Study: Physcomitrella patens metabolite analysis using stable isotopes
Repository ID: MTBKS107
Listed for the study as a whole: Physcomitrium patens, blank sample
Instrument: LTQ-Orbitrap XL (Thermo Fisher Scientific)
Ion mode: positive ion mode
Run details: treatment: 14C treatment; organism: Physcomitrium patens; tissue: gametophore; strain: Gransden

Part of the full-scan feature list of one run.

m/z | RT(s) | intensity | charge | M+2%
654.276 | 1589 | 3.0e4 | 1 | 44
627.284 | 1601 | 4.0e4 | - | -
309.227 | 1603 | 4.2e4 | 1 | -
182.985 | 1608 | 1.5e5 | - | -
171.149 | 1608 | 1.2e5 | - | -
855.119 | 1608 | 5.5e4 | 1 | 24
336.238 | 1613 | 3.9e4 | 1 | -
635.271 | 1615 | 1.8e5 | 1 | -
216.159 | 1615 | 6.9e4 | - | -
261.217 | 1615 | 3.6e4 | - | -
639.284 | 1615 | 3.5e4 | 1 | -
158.003 | 1617 | 1.3e5 | - | -
171.149 | 1617 | 1.1e5 | - | -
186.149 | 1617 | 5.8e4 | 1 | -
638.281 | 1617 | 4.6e4 | - | -
231.206 | 1617 | 3.7e4 | 1 | -
571.087 | 1617 | 3.2e4 | - | -
572.090 | 1617 | 3.1e4 | - | -
231.152 | 1620 | 8.8e4 | 1 | -
158.961 | 1622 | 9.4e4 | 1 | -
151.096 | 1626 | 5.7e4 | - | -
633.255 | 1626 | 4.1e4 | 1 | -
336.238 | 1631 | 3.6e4 | 1 | -
182.985 | 1635 | 1.6e5 | - | -
531.263 | 1650 | 5.1e4 | - | -
530.259 | 1650 | 5.1e4 | - | -
532.266 | 1650 | 4.6e4 | - | -
186.956 | 1652 | 1.1e5 | 1 | -
311.233 | 1657 | 3.2e4 | - | -
356.290 | 1657 | 3.0e4 | - | -
855.119 | 1659 | 4.9e4 | 1 | 27
251.185 | 1664 | 5.1e4 | 1 | -
296.243 | 1664 | 3.5e4 | - | -
268.212 | 1664 | 3.4e4 | - | -
110.020 | 1666 | 6.8e4 | - | -
573.102 | 1666 | 4.0e4 | - | -
574.106 | 1666 | 3.3e4 | - | -
113.964 | 1670 | 3.5e4 | - | -
356.290 | 1670 | 2.9e4 | - | -
224.063 | 1673 | 1.1e5 | - | -
